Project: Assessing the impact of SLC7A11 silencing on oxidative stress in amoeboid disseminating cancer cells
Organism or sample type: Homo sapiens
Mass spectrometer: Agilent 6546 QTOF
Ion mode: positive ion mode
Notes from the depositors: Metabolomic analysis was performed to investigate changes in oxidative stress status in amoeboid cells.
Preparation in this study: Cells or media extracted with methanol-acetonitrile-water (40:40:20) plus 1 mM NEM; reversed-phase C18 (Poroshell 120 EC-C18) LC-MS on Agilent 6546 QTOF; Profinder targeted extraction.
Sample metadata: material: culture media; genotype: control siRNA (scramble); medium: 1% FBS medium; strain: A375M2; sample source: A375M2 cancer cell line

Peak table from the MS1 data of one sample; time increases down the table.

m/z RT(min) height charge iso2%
1048.959 4.39 5.6e3 - -
878.919 4.39 5.5e3 - -
610.902 4.39 5.3e3 - -
828.941 4.39 5.3e3 - -
862.949 4.39 5.1e3 - -
428.924 4.40 3.5e4 1 -
202.179 4.40 2.6e4 1 -
124.990 4.40 2.0e4 - -
108.044 4.40 2.0e4 - -
390.965 4.40 1.7e4 - -
230.988 4.40 1.3e4 - -
604.887 4.40 1.0e4 - -
318.996 4.40 8.7e3 - -
158.153 4.40 7.4e3 - -
186.990 4.40 6.2e3 - -
168.980 4.40 5.5e3 - -
582.907 4.40 5.5e3 - -
137.046 4.42 3.7e4 1 -
122.059 4.42 3.0e4 - -
344.045 4.42 2.1e4 1 -
450.907 4.42 1.1e4 - -
552.048 4.42 1.1e4 - -
444.890 4.42 9.9e3 - -
626.867 4.42 8.1e3 - -
535.984 4.42 7.8e3 - -
664.914 4.42 6.4e3 - -
411.043 4.42 5.9e3 - -
489.063 4.44 3.1e4 1 -
360.022 4.44 2.8e4 1 -
473.086 4.44 1.4e4 1 -
258.027 4.44 1.1e4 - -
284.006 4.44 1.0e4 - -
382.003 4.44 8.3e3 - -
256.011 4.44 8.0e3 - -
394.979 4.44 6.6e3 - -
579.948 4.44 6.5e3 - -
557.964 4.44 6.2e3 - -
702.971 4.44 5.2e3 - -
153.081 4.45 2.1e4 - -
241.153 4.45 1.2e4 - -
413.048 4.45 7.4e3 - -
511.044 4.45 6.8e3 - -
214.927 4.45 5.9e3 - -
397.069 4.45 5.3e3 - -
242.915 4.47 2.8e4 - -
319.019 4.47 1.6e4 1 -
538.945 4.47 7.9e3 - -
387.069 4.47 5.7e3 - -
448.061 4.49 1.9e4 1 -
153.039 4.49 1.2e4 - -
295.032 4.49 1.1e4 - -
432.083 4.49 1.1e4 - -
110.034 4.49 9.9e3 - -
476.059 4.49 9.3e3 - -
470.042 4.49 8.4e3 1 -
152.057 4.49 8.2e3 - -
393.939 4.49 7.5e3 - -
464.026 4.49 7.2e3 - -
585.865 4.49 6.9e3 - -
607.847 4.49 5.5e3 - -
303.042 4.49 5.4e3 - -
365.940 4.50 3.1e4 1 -
281.072 4.50 2.9e4 1 -
325.036 4.50 2.2e4 1 -
164.919 4.50 1.2e4 - -
516.964 4.50 1.2e4 - -
281.060 4.52 3.0e4 1 20
158.128 4.52 1.4e4 - -
168.004 4.52 1.3e4 - -
273.050 4.52 1.3e4 1 -
556.124 4.52 1.3e4 - -
313.009 4.52 1.2e4 - -
480.993 4.52 9.2e3 - -
557.868 4.52 8.0e3 - -
479.004 4.52 6.4e3 - -
248.148 4.52 6.1e3 - -
418.056 4.52 6.1e3 - -
207.060 4.52 5.4e3 - -
329.972 4.52 5.1e3 - -
494.981 4.54 3.7e4 1 -
327.981 4.54 3.0e4 1 -
251.068 4.54 1.2e4 - -
387.922 4.54 9.5e3 - -
205.027 4.54 7.5e3 - -
371.956 4.54 6.2e3 - -
163.070 4.54 6.0e3 - -
624.013 4.54 5.9e3 - -
204.143 4.54 5.8e3 - -
251.032 4.55 3.6e4 - -
189.050 4.55 3.1e4 1 16
253.065 4.55 1.3e4 1 -
110.070 4.55 1.2e4 - -
359.931 4.55 1.1e4 - -
121.028 4.55 6.4e3 - -
539.144 4.57 3.4e4 1 25
138.065 4.57 1.4e4 - -
304.185 4.57 9.3e3 - -
131.060 4.57 6.4e3 - -
135.025 4.57 6.0e3 - -
301.031 4.57 5.9e3 - -
289.049 4.57 5.4e3 - -
235.055 4.59 2.4e4 - -
459.012 4.59 2.1e4 - -
301.193 4.59 1.5e4 - -
442.051 4.59 1.5e4 1 -
239.041 4.59 8.2e3 - -
267.004 4.59 5.9e3 - -
173.091 4.60 3.0e4 1 -
327.065 4.60 2.4e4 1 19
412.101 4.60 2.2e4 - -
198.961 4.60 8.8e3 - -
639.989 4.60 7.3e3 - -
399.017 4.60 6.7e3 - -
411.104 4.62 3.4e4 - -
127.086 4.62 1.8e4 - -
100.039 4.62 1.3e4 - -
213.543 4.62 1.2e4 2 -
127.050 4.62 1.1e4 - -
352.097 4.62 1.1e4 1 -
401.007 4.62 9.7e3 - -
602.042 4.62 6.7e3 - -
352.109 4.62 6.2e3 - -
441.926 4.62 5.4e3 - -
156.092 4.64 1.5e4 - -
239.032 4.64 1.5e4 - -
686.909 4.64 1.4e4 - -
395.004 4.64 1.2e4 - -
142.938 4.64 1.2e4 - -
563.884 4.64 8.6e3 - -
524.046 4.64 7.6e3 - -
416.986 4.64 7.4e3 - -
144.047 4.64 6.5e3 - -
236.057 4.64 6.4e3 - -
379.027 4.64 5.9e3 1 -
624.016 4.64 5.6e3 - -
422.990 4.64 5.3e3 - -
368.074 4.65 3.0e4 1 -
245.049 4.65 2.8e4 - -
414.995 4.65 2.7e4 - -
497.116 4.65 2.0e4 1 -
106.013 4.65 1.2e4 - -
463.907 4.65 6.5e3 - -
398.873 4.65 6.4e3 - -
103.058 4.65 6.2e3 - -
267.143 4.65 5.8e3 - -
122.070 4.67 2.0e4 - -
510.947 4.67 1.2e4 - -
436.976 4.67 8.9e3 - -
457.023 4.69 2.0e4 1 -
349.963 4.69 8.3e3 - -
140.009 4.69 7.2e3 - -
390.056 4.69 5.5e3 - -
124.024 4.70 1.9e4 - -
329.976 4.70 6.9e3 - -
670.932 4.70 6.6e3 - -
112.086 4.70 6.4e3 - -
155.973 4.70 5.1e3 - -
381.906 4.72 2.6e4 - -
519.921 4.72 2.5e4 1 -
220.944 4.72 7.4e3 - -
214.001 4.74 1.6e4 - -
541.901 4.74 1.3e4 - -
152.018 4.74 9.0e3 - -
170.029 4.74 5.8e3 - -
198.023 4.75 1.2e4 - -
343.043 4.75 1.1e4 - -
387.068 4.77 5.8e3 - -
203.051 4.79 1.6e4 - -
171.112 4.79 1.0e4 - -
258.027 4.80 1.2e4 - -
265.962 4.80 7.2e3 - -
254.159 4.80 6.1e3 - -
158.091 4.82 2.0e4 - -
130.104 4.82 6.7e3 - -
224.101 4.84 8.1e3 - -
175.118 4.85 1.5e4 - -
174.110 4.85 1.1e4 - -
169.132 4.85 7.1e3 - -
282.154 4.85 6.2e3 - -
197.127 4.87 3.1e4 - -
256.175 4.89 2.0e4 - -
142.085 4.89 7.6e3 - -
237.133 4.90 3.3e4 - -
394.979 4.90 1.1e4 - -
236.908 4.90 6.3e3 - -
283.150 4.90 5.5e3 - -
322.146 4.92 3.7e4 1 -
116.070 4.92 1.1e4 - -
213.122 4.95 8.7e3 1 -
114.102 4.95 6.0e3 - -
195.121 4.97 3.7e4 - -
214.926 4.97 1.6e4 - -
344.128 4.97 8.1e3 - -
117.930 4.97 7.8e3 - -
514.074 4.97 6.7e3 - -
238.136 4.97 5.2e3 - -
131.100 5.00 5.6e3 - -
300.146 5.02 1.2e4 - -
136.921 5.04 7.1e3 - -
246.933 5.04 5.6e3 - -
242.120 5.05 1.6e4 1 -
342.895 5.10 1.8e4 - -
303.172 5.12 8.9e3 - -
284.141 5.14 7.1e3 - -
196.916 5.15 1.0e4 - -
410.816 5.17 5.5e3 - -
115.086 5.22 6.4e3 - -
197.116 5.22 6.1e3 - -
410.817 5.22 5.3e3 - -
226.952 5.25 1.0e4 - -
367.009 5.25 5.5e3 - -
376.892 5.27 1.3e4 - -
394.850 5.27 6.0e3 - -
214.927 5.29 1.6e4 - -
231.106 5.29 7.4e3 - -
110.059 5.29 6.6e3 - -
420.854 5.29 5.6e3 - -
159.012 5.29 5.1e3 - -
136.930 5.30 7.8e3 - -
258.880 5.30 7.5e3 - -
110.982 5.30 5.6e3 - -
143.080 5.32 2.4e4 - -
100.990 5.32 2.3e4 - -
167.080 5.32 2.0e4 - -
466.986 5.32 1.3e4 1 -
610.804 5.32 1.1e4 - -
173.011 5.32 9.9e3 - -
157.033 5.32 7.3e3 - -
218.909 5.32 6.6e3 - -
429.028 5.32 6.4e3 1 -
356.847 5.32 6.1e3 - -
116.033 5.32 5.9e3 - -
198.961 5.32 5.3e3 - -
326.929 5.34 3.0e4 1 -
218.938 5.34 2.3e4 - -
456.825 5.34 1.3e4 - -
372.869 5.34 1.1e4 - -
167.091 5.34 1.0e4 - -
158.968 5.34 8.2e3 - -
414.839 5.34 7.9e3 - -
264.897 5.34 7.0e3 - -
488.969 5.34 5.9e3 - -
157.096 5.35 2.9e4 - -
434.843 5.35 2.2e4 - -
202.923 5.35 2.1e4 - -
348.911 5.35 1.8e4 - -
374.903 5.35 1.8e4 - -
174.990 5.35 1.0e4 - -
620.968 5.35 9.9e3 1 -
310.952 5.35 8.6e3 - -
334.865 5.35 7.0e3 - -
203.101 5.35 5.9e3 - -
594.836 5.35 5.5e3 - -
139.085 5.35 5.3e3 - -
482.952 5.35 5.1e3 - -
128.070 5.37 3.2e4 - -
288.970 5.37 2.9e4 1 22
219.016 5.37 2.5e4 1 -
275.060 5.37 2.1e4 1 -
180.929 5.37 1.4e4 - -
139.023 5.37 1.3e4 - -
440.859 5.37 1.1e4 - -
218.888 5.37 9.4e3 - -
135.002 5.37 9.2e3 - -
450.809 5.37 8.6e3 - -
230.889 5.37 8.2e3 - -
642.948 5.37 6.7e3 - -
664.929 5.37 5.9e3 - -
378.829 5.37 5.8e3 - -
462.842 5.37 5.7e3 - -
140.949 5.39 1.3e4 - -
290.960 5.39 1.2e4 - -
604.789 5.39 8.9e3 - -
352.932 5.39 8.2e3 - -
242.965 5.39 8.0e3 1 -
262.964 5.39 6.1e3 - -
406.851 5.39 5.5e3 - -
445.005 5.40 2.5e4 - -
418.877 5.40 1.2e4 - -
240.998 5.42 8.8e3 - -
112.038 5.42 6.6e3 - -
116.940 5.44 1.9e4 - -
213.085 5.44 1.9e4 1 -
113.008 5.44 1.7e4 - -
239.032 5.45 6.5e3 - -
254.896 5.45 5.6e3 - -
102.925 5.47 2.3e4 - -
196.915 5.47 9.5e3 - -
626.770 5.47 5.8e3 - -
126.936 5.49 1.6e4 - -
200.928 5.49 7.0e3 - -
398.872 5.49 6.8e3 - -
224.905 5.50 6.9e3 - -
428.826 5.54 2.6e4 - -
252.864 5.54 5.8e3 - -
198.939 5.57 2.0e4 - -
270.873 5.60 5.9e3 - -
241.127 5.67 7.8e3 - -
258.143 5.70 1.9e4 - -
235.118 5.70 6.2e3 - -
281.122 5.74 1.4e4 1 -
310.058 5.77 5.4e3 - -
260.195 5.82 1.3e4 - -
105.000 5.85 5.9e3 - -
102.054 5.87 3.1e4 - -
433.937 5.87 1.1e4 1 -
226.043 5.89 1.6e4 - -
363.966 5.89 7.3e3 - -
262.127 5.89 5.4e3 - -
417.970 5.92 1.7e4 - -
374.915 5.92 1.3e4 - -
593.931 5.92 8.9e3 1 -
317.993 5.92 7.0e3 - -
599.040 5.94 6.7e3 1 -
571.952 5.95 2.0e4 - -
138.081 5.95 1.4e4 - -
401.099 5.95 1.3e4 - -
561.083 5.95 5.7e3 - -
363.153 5.97 3.5e4 1 -
922.003 5.97 1.1e4 - -
105.051 5.97 8.3e3 - -
615.003 5.97 5.4e3 - -
204.122 5.99 3.0e4 1 -
137.086 5.99 1.8e4 - -
286.174 5.99 1.0e4 1 -
396.993 5.99 1.0e4 - -
266.032 5.99 8.1e3 - -
117.056 6.00 3.5e4 - -
135.067 6.00 1.9e4 - -
566.842 6.00 1.7e4 - -
380.012 6.00 1.5e4 - -
169.105 6.00 7.2e3 - -
204.071 6.00 6.8e3 - -
615.913 6.00 6.1e3 - -
250.054 6.00 5.9e3 - -
358.043 6.02 1.1e4 - -
577.062 6.02 1.0e4 - -
280.088 6.02 7.6e3 - -
147.051 6.04 2.3e4 1 15
258.107 6.04 1.1e4 - -
237.083 6.04 9.8e3 - -
166.066 6.04 6.8e3 - -
582.171 6.04 5.8e3 1 -
102.046 6.04 5.3e3 - -
220.027 6.05 1.8e4 - -
214.926 6.05 1.1e4 - -
104.057 6.05 1.0e4 - -
106.047 6.05 9.6e3 - -
220.035 6.05 8.7e3 - -
401.994 6.05 6.4e3 - -
106.064 6.05 6.2e3 - -
382.002 6.05 5.4e3 - -
101.038 6.07 9.9e3 - -
103.060 6.07 6.5e3 - -
330.927 6.07 6.5e3 - -
108.080 6.09 2.7e4 1 -
336.037 6.09 1.1e4 - -
609.899 6.09 8.3e3 - -
206.011 6.09 6.4e3 - -
107.055 6.10 9.0e3 - -
183.092 6.10 6.5e3 - -
790.972 6.10 5.9e3 - -
204.133 6.12 2.6e4 1 -
171.112 6.12 1.2e4 - -
108.052 6.12 1.0e4 - -
184.085 6.12 8.1e3 - -
110.068 6.12 7.6e3 - -
198.961 6.12 7.0e3 - -
267.143 6.14 1.6e4 1 -
138.064 6.14 1.1e4 - -
385.133 6.14 9.0e3 - -
550.874 6.14 5.3e3 - -
182.089 6.15 3.6e4 - -
199.070 6.15 8.9e3 - -
246.933 6.15 7.9e3 - -
252.142 6.17 8.0e3 - -
582.172 6.17 5.6e3 1 -
181.096 6.19 1.9e4 - -
215.101 6.19 8.0e3 - -
254.148 6.20 7.9e3 - -
130.085 6.22 1.7e4 - -
255.143 6.22 7.0e3 - -
374.912 6.24 1.3e4 - -
374.902 6.24 1.2e4 - -
298.868 6.24 8.9e3 - -
486.068 6.25 8.4e3 - -
294.140 6.29 2.3e4 1 -
205.065 6.29 8.9e3 - -
385.135 6.34 7.0e3 - -
588.822 6.47 1.1e4 - -
351.120 6.49 8.6e3 - -
220.035 6.50 1.2e4 - -
198.961 6.52 7.6e3 - -
632.786 6.54 1.1e4 - -
594.838 6.54 5.8e3 - -
313.173 6.55 7.5e3 - -
456.825 6.57 1.3e4 - -
654.768 6.57 8.6e3 - -
559.920 6.57 6.2e3 - -
396.894 6.59 1.8e4 - -
